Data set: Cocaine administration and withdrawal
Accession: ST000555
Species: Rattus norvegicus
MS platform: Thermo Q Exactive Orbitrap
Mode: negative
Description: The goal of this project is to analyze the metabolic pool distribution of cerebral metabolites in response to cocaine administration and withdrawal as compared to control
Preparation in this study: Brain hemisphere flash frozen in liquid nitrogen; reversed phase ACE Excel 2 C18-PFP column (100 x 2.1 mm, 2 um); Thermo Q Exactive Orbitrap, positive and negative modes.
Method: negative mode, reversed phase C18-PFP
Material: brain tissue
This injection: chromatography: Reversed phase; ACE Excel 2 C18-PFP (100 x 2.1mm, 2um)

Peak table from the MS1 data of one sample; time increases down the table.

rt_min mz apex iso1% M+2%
6.18 965.8 8.7e3 - -
6.18 684.7 6.7e3 - -
6.18 382.8 5.5e3 - -
6.19 638.2 2.0e4 - -
6.19 894.3 1.8e4 - -
6.19 441.3 1.6e4 - -
6.19 425.3 1.6e4 32 -
6.19 918.1 9.8e3 - -
6.19 676.7 8.3e3 - -
6.19 369.4 7.5e3 - -
6.19 707.2 5.5e3 - -
6.20 691.7 2.1e4 - -
6.20 970.2 1.0e4 - -
6.20 442.3 9.0e3 - -
6.20 941.1 8.0e3 - -
6.20 423.1 7.7e3 - -
6.20 205.2 7.6e3 - -
6.20 844.2 7.5e3 - -
6.20 670.2 7.4e3 - -
6.20 594.9 6.3e3 - -
6.20 880.8 6.3e3 - -
6.20 928.9 6.0e3 - -
6.20 783.8 1.7e4 - -
6.20 978.6 1.3e4 - -
6.20 893.3 9.7e3 - -
6.20 807.0 8.1e3 - -
6.20 695.9 7.6e3 - -
6.20 756.1 5.7e3 - -
6.20 711.5 5.5e3 - -
6.21 398.5 2.6e4 - -
6.21 971.7 1.2e4 - -
6.21 593.5 9.5e3 - -
6.21 812.5 8.7e3 - -
6.21 675.7 7.2e3 - -
6.21 775.9 7.1e3 - -
6.21 746.5 6.8e3 - -
6.21 748.7 5.7e3 - -
6.21 732.5 5.6e3 - -
6.22 398.8 2.4e4 - -
6.22 373.2 2.2e4 - -
6.22 869.3 1.8e4 - -
6.22 883.4 1.7e4 - -
6.22 328.9 1.5e4 - -
6.22 912.4 1.4e4 68 -
6.22 952.7 1.3e4 - -
6.22 406.9 7.7e3 - -
6.22 341.3 5.8e3 - -
6.22 453.8 5.4e3 - -
6.23 898.9 1.5e4 - -
6.23 372.8 1.3e4 - -
6.23 984.4 1.1e4 - -
6.23 939.4 9.7e3 - -
6.23 921.1 6.5e3 - -
6.23 839.2 6.4e3 - -
6.23 956.9 2.6e4 - -
6.23 910.3 1.7e4 - -
6.23 919.0 1.6e4 - -
6.23 821.3 1.4e4 - -
6.23 946.1 1.1e4 - -
6.23 805.9 9.0e3 - -
6.23 977.7 8.9e3 - -
6.23 843.6 8.8e3 - -
6.23 951.9 7.4e3 - -
6.23 948.3 7.2e3 - -
6.23 393.6 6.5e3 - -
6.23 794.7 6.3e3 - -
6.23 340.7 6.0e3 - -
6.24 896.2 2.6e4 - -
6.24 979.4 2.4e4 79 -
6.24 890.3 2.3e4 82 -
6.24 784.8 2.2e4 40 -
6.24 953.4 2.1e4 - -
6.24 868.5 2.0e4 - -
6.24 909.9 1.9e4 - -
6.24 980.9 1.2e4 - -
6.24 960.2 1.0e4 - -
6.24 983.4 9.8e3 - -
6.24 986.8 9.3e3 46 -
6.24 339.5 9.2e3 - -
6.24 992.8 8.0e3 - -
6.24 999.6 5.7e3 - -
6.24 968.8 5.7e3 - -
6.24 879.6 5.5e3 - -
6.24 466.5 5.5e3 - -
6.25 954.1 3.3e4 52 -
6.25 917.3 1.5e4 - -
6.25 942.0 1.3e4 - -
6.25 972.9 1.1e4 - -
6.25 993.7 1.0e4 - -
6.25 964.0 8.2e3 85 -
6.25 935.9 8.1e3 - -
6.25 967.4 7.4e3 - -
6.25 730.5 5.3e3 - -
6.25 925.7 5.2e3 - -
6.26 184.1 1.2e4 - -
6.26 938.3 1.1e4 - -
6.26 994.2 1.0e4 - -
6.26 767.1 8.3e3 - -
6.26 976.0 7.7e3 - -
6.26 950.7 7.6e3 - -
6.26 927.7 6.9e3 - -
6.26 916.9 6.2e3 - -
6.26 167.0 9.7e3 - -
6.26 206.8 8.2e3 - -
6.26 242.8 6.3e3 - -
6.26 992.1 6.3e3 - -
6.26 990.8 5.9e3 - -
6.26 998.6 5.4e3 - -
6.27 356.7 2.7e4 8 -
6.27 440.6 2.4e4 15 -
6.27 145.0 2.2e4 - -
6.27 272.8 2.1e4 - -
6.27 348.0 1.1e4 - -
6.27 264.7 9.0e3 - -
6.27 520.7 5.5e3 - -
6.28 334.7 2.3e4 - -
6.28 484.7 2.1e4 11 -
6.28 101.0 1.5e4 - -
6.28 185.0 1.3e4 - -
6.28 506.8 1.1e4 - -
6.28 370.7 1.1e4 20 -
6.28 378.7 1.1e4 - -
6.28 612.9 1.0e4 23 -
6.28 590.5 7.0e3 - -
6.28 389.8 6.1e3 33 -
6.28 432.0 5.8e3 - -
6.29 228.9 1.7e4 - -
6.29 436.9 8.8e3 - -
6.29 439.9 6.9e3 - -
6.29 356.1 6.7e3 - -
6.29 189.0 6.1e3 - -
6.30 250.8 2.0e4 7 -
6.30 416.9 8.5e3 - -
6.32 456.6 6.0e3 - -
6.33 334.2 7.6e3 - -
6.34 372.8 6.4e3 - -
6.34 350.7 7.3e3 - -
6.34 266.9 6.4e3 - -
6.36 244.9 6.8e3 - -
6.37 278.9 5.4e3 - -
